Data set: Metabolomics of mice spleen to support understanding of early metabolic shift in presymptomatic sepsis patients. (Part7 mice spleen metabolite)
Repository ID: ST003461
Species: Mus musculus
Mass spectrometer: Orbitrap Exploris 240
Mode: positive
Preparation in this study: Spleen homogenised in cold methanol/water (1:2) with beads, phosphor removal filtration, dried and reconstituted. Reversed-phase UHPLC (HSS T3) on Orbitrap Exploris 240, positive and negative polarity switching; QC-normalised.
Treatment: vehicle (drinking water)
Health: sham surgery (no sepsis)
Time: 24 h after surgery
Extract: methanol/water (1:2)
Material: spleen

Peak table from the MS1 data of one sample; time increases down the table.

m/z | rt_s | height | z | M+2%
393.225 | 347 | 3.2e5 | - | -
430.303 | 347 | 2.7e5 | - | -
358.172 | 347 | 2.5e5 | - | -
615.144 | 347 | 2.4e5 | - | -
259.105 | 348 | 1.6e6 | 1 | -
333.156 | 348 | 5.8e5 | - | -
404.229 | 348 | 5.4e5 | - | -
643.341 | 348 | 4.1e5 | - | -
269.159 | 348 | 3.9e5 | - | -
352.187 | 348 | 3.5e5 | - | -
312.130 | 348 | 3.4e5 | - | -
202.107 | 348 | 2.7e5 | - | -
379.197 | 349 | 5.4e5 | - | -
384.115 | 349 | 4.1e5 | - | -
331.198 | 349 | 3.8e5 | - | -
544.234 | 349 | 3.3e5 | - | -
373.256 | 349 | 3.2e5 | - | -
464.025 | 349 | 3.1e5 | 2 | -
420.235 | 349 | 2.7e5 | - | -
528.266 | 349 | 2.7e5 | - | -
388.219 | 349 | 2.5e5 | - | -
927.044 | 349 | 2.4e5 | 2 | -
206.139 | 349 | 1.6e6 | 1 | -
136.076 | 349 | 1.2e6 | - | -
218.079 | 349 | 8.8e5 | - | -
137.060 | 349 | 7.2e5 | - | -
400.198 | 349 | 3.7e5 | - | -
104.053 | 349 | 3.2e5 | - | -
414.253 | 349 | 3.1e5 | - | -
636.338 | 349 | 3.0e5 | 3 | -
147.044 | 349 | 2.7e5 | - | -
696.715 | 349 | 2.5e5 | - | -
782.453 | 350 | 1.4e6 | - | -
404.193 | 350 | 1.3e6 | 1 | -
782.252 | 350 | 1.3e6 | - | -
297.145 | 350 | 1.2e6 | - | -
782.653 | 350 | 1.2e6 | - | -
143.118 | 350 | 8.9e5 | - | -
782.854 | 350 | 6.9e5 | - | -
782.052 | 350 | 5.1e5 | 1 | -
221.170 | 350 | 5.0e5 | - | -
288.192 | 350 | 4.6e5 | 1 | -
211.105 | 350 | 4.5e5 | - | -
460.027 | 350 | 3.6e5 | - | -
460.279 | 350 | 3.3e5 | - | -
506.276 | 350 | 2.9e5 | - | -
631.006 | 350 | 2.9e5 | - | -
758.444 | 350 | 2.9e5 | 3 | -
652.855 | 350 | 2.7e5 | 2 | -
171.113 | 350 | 2.7e5 | - | -
569.084 | 350 | 2.4e5 | - | -
652.605 | 350 | 2.2e5 | 2 | -
247.129 | 351 | 1.7e6 | - | -
861.432 | 351 | 3.7e5 | - | -
466.235 | 351 | 3.3e5 | - | -
468.275 | 351 | 3.0e5 | 2 | -
300.155 | 351 | 2.9e5 | - | -
185.128 | 351 | 1.5e6 | - | -
802.662 | 351 | 1.2e6 | - | -
802.462 | 351 | 1.1e6 | - | -
802.863 | 351 | 1.1e6 | - | -
425.239 | 351 | 9.1e5 | - | -
245.090 | 351 | 7.4e5 | - | -
803.063 | 351 | 6.4e5 | - | -
802.261 | 351 | 5.8e5 | 1 | -
241.095 | 351 | 5.0e5 | - | -
204.136 | 351 | 4.9e5 | - | -
104.071 | 351 | 4.8e5 | - | -
526.965 | 351 | 3.9e5 | 3 | -
545.953 | 351 | 3.4e5 | - | -
853.497 | 351 | 3.2e5 | - | -
308.158 | 351 | 3.1e5 | - | -
616.342 | 351 | 2.6e5 | - | -
886.845 | 351 | 2.6e5 | 3 | -
217.118 | 351 | 2.3e5 | - | -
853.830 | 351 | 2.1e5 | - | -
642.043 | 352 | 1.2e6 | 3 | -
274.176 | 352 | 9.9e5 | - | -
303.064 | 352 | 6.1e5 | - | -
401.287 | 352 | 5.2e5 | - | -
459.190 | 352 | 4.3e5 | - | -
655.575 | 352 | 2.6e5 | - | -
655.688 | 352 | 2.6e5 | - | -
737.397 | 352 | 2.5e5 | - | -
373.244 | 352 | 2.2e5 | - | -
737.271 | 352 | 2.1e5 | - | -
435.281 | 353 | 4.9e5 | - | -
300.217 | 353 | 4.6e5 | - | -
585.851 | 353 | 4.3e5 | 2 | -
115.039 | 353 | 3.3e5 | - | -
235.111 | 353 | 3.2e5 | - | -
457.264 | 353 | 2.7e5 | - | -
502.298 | 353 | 2.4e5 | - | -
384.772 | 353 | 1.6e6 | 2 | -
255.131 | 353 | 1.5e6 | - | -
306.145 | 353 | 1.1e6 | - | -
451.732 | 353 | 5.0e5 | 2 | -
256.850 | 353 | 4.8e5 | - | -
290.171 | 353 | 4.4e5 | - | -
215.139 | 353 | 4.1e5 | - | -
312.153 | 353 | 2.9e5 | - | -
502.257 | 353 | 2.7e5 | - | -
460.615 | 353 | 2.5e5 | - | -
187.144 | 353 | 2.5e5 | - | -
438.255 | 353 | 2.3e5 | 2 | -
556.345 | 353 | 2.1e5 | - | -
424.699 | 354 | 2.2e6 | 2 | -
547.809 | 354 | 8.7e5 | 2 | -
381.211 | 354 | 4.8e5 | - | -
544.322 | 354 | 3.4e5 | - | -
792.249 | 355 | 1.5e6 | - | -
660.376 | 355 | 1.4e6 | - | -
792.048 | 355 | 1.4e6 | 1 | -
281.099 | 355 | 1.4e6 | - | -
792.450 | 355 | 1.1e6 | - | -
660.208 | 355 | 1.1e6 | 3 | -
320.124 | 355 | 7.8e5 | - | -
333.192 | 355 | 7.6e5 | 1 | -
791.848 | 355 | 7.5e5 | 1 | -
792.650 | 355 | 6.5e5 | - | -
660.710 | 355 | 6.4e5 | - | -
594.026 | 355 | 5.1e5 | 3 | -
660.042 | 355 | 5.0e5 | 1 | -
730.386 | 355 | 4.0e5 | 3 | -
318.202 | 355 | 3.9e5 | - | -
734.743 | 355 | 3.3e5 | 3 | -
528.788 | 355 | 3.2e5 | 2 | -
393.212 | 355 | 3.1e5 | - | -
669.364 | 355 | 2.0e5 | - | -
373.281 | 355 | 1.6e6 | 1 | -
253.128 | 355 | 6.1e5 | - | -
436.237 | 355 | 4.4e5 | 2 | -
795.253 | 355 | 3.0e5 | - | -
330.179 | 355 | 2.8e5 | - | -
326.169 | 355 | 2.7e5 | - | -
416.287 | 355 | 2.6e5 | - | -
794.852 | 355 | 2.5e5 | - | -
527.779 | 355 | 2.4e5 | - | -
439.224 | 356 | 1.8e6 | 2 | -
276.181 | 356 | 8.2e5 | - | -
345.145 | 356 | 6.2e5 | - | -
113.060 | 356 | 5.7e5 | - | -
304.187 | 356 | 4.6e5 | 1 | -
85.065 | 356 | 4.6e5 | - | -
466.274 | 356 | 4.0e5 | - | -
159.102 | 356 | 3.3e5 | - | -
481.744 | 356 | 3.2e5 | - | -
662.713 | 356 | 3.2e5 | - | -
795.052 | 356 | 2.9e5 | - | -
258.170 | 356 | 2.3e5 | - | -
662.879 | 356 | 2.3e5 | - | -
313.122 | 357 | 1.2e6 | 1 | -
261.090 | 357 | 1.0e6 | - | -
304.150 | 357 | 9.0e5 | - | -
476.248 | 357 | 8.1e5 | 2 | -
393.266 | 357 | 3.6e5 | 2 | -
213.160 | 357 | 2.9e5 | - | -
380.229 | 357 | 2.2e5 | - | -
376.187 | 357 | 2.1e5 | - | -
310.174 | 357 | 1.1e6 | - | -
199.144 | 357 | 1.1e6 | - | -
253.152 | 357 | 1.1e6 | - | -
365.182 | 357 | 7.6e5 | 2 | -
461.334 | 357 | 6.0e5 | - | -
518.355 | 357 | 4.4e5 | - | -
328.187 | 357 | 2.3e5 | - | -
614.807 | 357 | 2.2e5 | 2 | -
351.578 | 357 | 2.1e5 | - | -
361.198 | 358 | 1.2e6 | - | -
442.747 | 358 | 1.0e6 | 2 | -
462.288 | 358 | 8.1e5 | 2 | -
580.692 | 358 | 5.0e5 | 3 | -
250.093 | 358 | 4.9e5 | - | -
666.362 | 358 | 3.1e5 | - | -
344.228 | 358 | 3.0e5 | - | -
283.126 | 359 | 8.7e5 | - | -
325.139 | 359 | 6.6e5 | - | -
463.530 | 359 | 6.2e5 | - | -
334.161 | 359 | 5.9e5 | - | -
463.781 | 359 | 5.7e5 | 2 | -
504.294 | 359 | 4.7e5 | - | -
197.128 | 359 | 3.7e5 | - | -
556.309 | 359 | 3.3e5 | 3 | -
246.145 | 359 | 2.7e5 | - | -
692.374 | 359 | 2.4e5 | 3 | -
165.112 | 359 | 2.2e5 | - | -
465.779 | 359 | 2.1e5 | - | -
444.293 | 359 | 2.0e5 | - | -
503.793 | 359 | 1.9e6 | - | -
503.543 | 359 | 1.6e6 | 2 | -
678.382 | 359 | 9.0e5 | 3 | -
689.027 | 359 | 7.7e5 | 3 | -
332.218 | 359 | 6.5e5 | - | -
658.341 | 359 | 6.0e5 | 3 | -
670.320 | 359 | 4.4e5 | 2 | -
483.257 | 359 | 3.9e5 | - | -
333.143 | 359 | 3.7e5 | - | -
688.692 | 359 | 3.5e5 | - | -
436.569 | 359 | 3.4e5 | 3 | -
74.637 | 359 | 2.9e5 | - | -
330.202 | 359 | 2.6e5 | - | -
415.219 | 359 | 2.6e5 | - | -
654.853 | 359 | 2.5e5 | - | -
517.273 | 359 | 2.4e5 | - | -
405.271 | 360 | 1.3e6 | - | -
255.131 | 360 | 9.7e5 | - | -
256.175 | 360 | 6.4e5 | - | -
362.164 | 360 | 5.7e5 | - | -
133.086 | 360 | 4.9e5 | - | -
215.139 | 360 | 4.5e5 | - | -
120.065 | 360 | 3.7e5 | - | -
645.393 | 360 | 3.4e5 | - | -
580.621 | 360 | 3.0e5 | 3 | -
462.240 | 360 | 2.4e5 | - | -
613.702 | 360 | 2.2e5 | - | -
507.269 | 361 | 1.2e6 | 2 | -
274.212 | 361 | 8.2e5 | - | -
646.716 | 361 | 6.0e5 | 3 | -
269.096 | 361 | 5.8e5 | - | -
251.106 | 361 | 5.8e5 | - | -
595.016 | 361 | 4.4e5 | 3 | -
685.364 | 361 | 2.5e5 | 2 | -
359.229 | 361 | 2.2e5 | - | -
626.308 | 361 | 2.0e5 | 2 | -
354.706 | 361 | 1.9e6 | 2 | -
219.134 | 361 | 1.9e6 | - | -
269.111 | 361 | 8.4e5 | - | -
302.207 | 361 | 8.1e5 | - | -
229.118 | 361 | 7.9e5 | - | -
334.140 | 361 | 7.1e5 | - | -
201.123 | 361 | 5.8e5 | - | -
365.219 | 361 | 5.6e5 | - | -
304.187 | 361 | 5.2e5 | - | -
521.553 | 361 | 4.7e5 | - | -
708.404 | 361 | 4.6e5 | - | -
289.116 | 361 | 4.5e5 | - | -
521.302 | 361 | 3.9e5 | - | -
351.243 | 361 | 3.5e5 | - | -
371.265 | 361 | 3.5e5 | - | -
241.116 | 361 | 3.3e5 | - | -
618.342 | 361 | 3.2e5 | - | -
712.649 | 361 | 3.0e5 | - | -
526.361 | 361 | 3.0e5 | - | -
347.054 | 361 | 2.6e5 | - | -
326.169 | 361 | 2.5e5 | - | -
712.401 | 361 | 2.5e5 | - | -
450.215 | 361 | 2.4e5 | - | -
324.190 | 361 | 2.2e5 | - | -
694.734 | 362 | 1.7e6 | 3 | -
293.117 | 362 | 7.5e5 | - | -
221.095 | 362 | 7.4e5 | - | -
744.087 | 362 | 5.1e5 | 3 | -
617.001 | 362 | 4.0e5 | - | -
345.213 | 362 | 3.8e5 | - | -
581.869 | 362 | 3.4e5 | - | -
653.797 | 362 | 2.9e5 | 2 | -
373.244 | 362 | 2.8e5 | - | -
187.108 | 362 | 2.1e5 | - | -
104.053 | 363 | 1.0e6 | - | -
296.158 | 363 | 9.1e5 | - | -
310.140 | 363 | 6.3e5 | - | -
661.360 | 363 | 3.7e5 | 2 | -
313.186 | 363 | 3.3e5 | - | -
488.320 | 363 | 2.7e5 | - | -
452.285 | 363 | 2.4e5 | - | -
604.366 | 363 | 2.3e5 | - | -
368.229 | 363 | 2.2e5 | - | -
292.133 | 363 | 2.0e6 | - | -
257.093 | 363 | 1.9e6 | - | -
410.227 | 363 | 1.3e6 | 2 | -
596.775 | 363 | 1.0e6 | 2 | -
654.358 | 363 | 9.6e5 | 1 | -
341.206 | 363 | 9.1e5 | 2 | -
218.084 | 363 | 7.5e5 | - | -
499.785 | 363 | 6.3e5 | - | -
428.786 | 363 | 5.1e5 | - | -
282.120 | 363 | 4.9e5 | - | -
456.767 | 363 | 4.6e5 | 2 | -
189.106 | 363 | 4.3e5 | - | -
377.714 | 363 | 3.0e5 | - | -
172.079 | 363 | 2.9e5 | - | -
275.100 | 364 | 1.6e6 | - | -
516.777 | 364 | 1.5e6 | 2 | -
350.171 | 364 | 9.0e5 | 1 | -
260.160 | 364 | 7.4e5 | - | -
633.360 | 364 | 6.8e5 | 3 | -
166.086 | 364 | 6.2e5 | - | -
116.071 | 364 | 6.1e5 | - | -
292.171 | 364 | 5.7e5 | - | -
652.367 | 364 | 5.0e5 | 3 | -
817.947 | 364 | 5.0e5 | 2 | -
629.368 | 364 | 4.4e5 | - | -
490.744 | 364 | 3.9e5 | - | -
242.150 | 364 | 3.8e5 | - | -
583.335 | 364 | 3.3e5 | - | -
402.234 | 364 | 2.5e5 | - | -
207.113 | 364 | 2.1e5 | - | -
372.154 | 364 | 2.1e5 | - | -
416.231 | 364 | 2.0e5 | - | -
302.219 | 365 | 1.6e6 | - | -
700.069 | 365 | 1.2e6 | 3 | -
491.260 | 365 | 1.2e6 | 1 | -
606.877 | 365 | 9.3e5 | 2 | -
543.386 | 365 | 8.7e5 | 1 | -
407.265 | 365 | 7.3e5 | - | -
435.271 | 365 | 6.0e5 | - | -
657.038 | 365 | 4.4e5 | 3 | -
135.102 | 365 | 4.3e5 | - | -
638.031 | 365 | 4.2e5 | 3 | -
675.727 | 365 | 4.1e5 | - | -
117.091 | 365 | 3.3e5 | - | -
413.240 | 365 | 3.3e5 | - | -
546.305 | 365 | 3.1e5 | - | -
404.920 | 365 | 2.5e5 | - | -
525.554 | 365 | 2.4e5 | - | -
686.361 | 365 | 2.2e5 | - | -
458.334 | 365 | 2.0e5 | - | -
371.229 | 365 | 1.5e6 | 1 | -
302.111 | 365 | 1.4e6 | - | -
263.103 | 365 | 8.0e5 | - | -
347.208 | 365 | 5.2e5 | - | -
464.303 | 365 | 3.8e5 | - | -
393.211 | 365 | 3.6e5 | - | -
430.266 | 365 | 2.8e5 | - | -
585.822 | 365 | 2.5e5 | - | -
300.199 | 366 | 1.2e6 | 2 | -
378.202 | 366 | 8.7e5 | 1 | -
532.253 | 366 | 6.7e5 | 2 | -
743.373 | 366 | 5.3e5 | 1 | -
318.148 | 366 | 4.9e5 | - | -
584.304 | 366 | 4.4e5 | - | -
603.824 | 366 | 2.7e5 | - | -
804.431 | 366 | 2.3e5 | - | -
630.862 | 367 | 2.1e6 | 2 | -
420.911 | 367 | 1.8e6 | 3 | -
359.265 | 367 | 1.7e6 | 1 | -
354.200 | 367 | 1.6e6 | 1 | -
213.160 | 367 | 1.6e6 | - | -
391.228 | 367 | 1.4e6 | 3 | -
599.391 | 367 | 1.1e6 | 1 | -
314.207 | 367 | 6.0e5 | - | -
277.118 | 367 | 5.0e5 | - | -
316.127 | 367 | 5.0e5 | - | -
603.574 | 367 | 3.6e5 | - | -
449.261 | 367 | 3.2e5 | - | -
560.366 | 367 | 2.4e5 | - | -
223.117 | 367 | 2.4e5 | - | -
416.250 | 367 | 2.2e5 | - | -
699.405 | 367 | 1.3e6 | 3 | -
525.057 | 367 | 9.5e5 | - | -
261.144 | 367 | 7.9e5 | - | -
892.517 | 367 | 5.8e5 | - | -
525.306 | 367 | 5.2e5 | - | -
892.317 | 367 | 4.0e5 | - | -
502.289 | 367 | 3.4e5 | - | -
743.934 | 367 | 3.3e5 | - | -
892.718 | 367 | 3.3e5 | - | -
222.149 | 367 | 3.3e5 | - | -
676.358 | 367 | 3.0e5 | - | -
744.100 | 367 | 2.7e5 | - | -
487.324 | 367 | 2.6e5 | - | -
545.623 | 367 | 2.6e5 | 3 | -
498.742 | 367 | 2.4e5 | - | -
892.918 | 367 | 2.3e5 | - | -
113.096 | 367 | 2.2e5 | - | -
892.117 | 367 | 2.1e5 | - | -
223.108 | 368 | 1.6e6 | - | -
310.140 | 368 | 1.1e6 | - | -
225.121 | 368 | 8.2e5 | - | -
313.186 | 368 | 4.0e5 | - | -
69.070 | 368 | 3.6e5 | - | -
322.176 | 368 | 3.6e5 | - | -
666.383 | 368 | 3.1e5 | 3 | -
902.716 | 368 | 2.6e5 | - | -
551.804 | 368 | 2.4e5 | - | -
902.318 | 368 | 2.2e5 | - | -
357.213 | 368 | 2.2e5 | - | -
276.134 | 369 | 1.5e6 | 1 | -
414.236 | 369 | 1.2e6 | 3 | -
640.839 | 369 | 9.4e5 | 2 | -
132.102 | 369 | 6.6e5 | - | -
185.071 | 369 | 5.3e5 | - | -
247.129 | 369 | 4.0e5 | - | -
463.746 | 369 | 3.4e5 | - | -
515.330 | 369 | 3.3e5 | - | -
579.275 | 369 | 2.0e6 | - | -
387.272 | 369 | 1.9e6 | - | -
507.244 | 369 | 1.5e6 | 2 | -
284.100 | 369 | 1.1e6 | - | -
602.333 | 369 | 1.1e6 | 2 | -
227.079 | 369 | 8.6e5 | - | -
331.198 | 369 | 6.8e5 | - | -
580.335 | 369 | 6.4e5 | - | -
159.092 | 369 | 5.9e5 | - | -
661.336 | 369 | 4.9e5 | - | -
613.298 | 369 | 4.7e5 | - | -
585.627 | 369 | 4.6e5 | - | -
415.303 | 369 | 4.2e5 | - | -
72.081 | 369 | 4.1e5 | - | -
707.737 | 369 | 4.0e5 | 3 | -
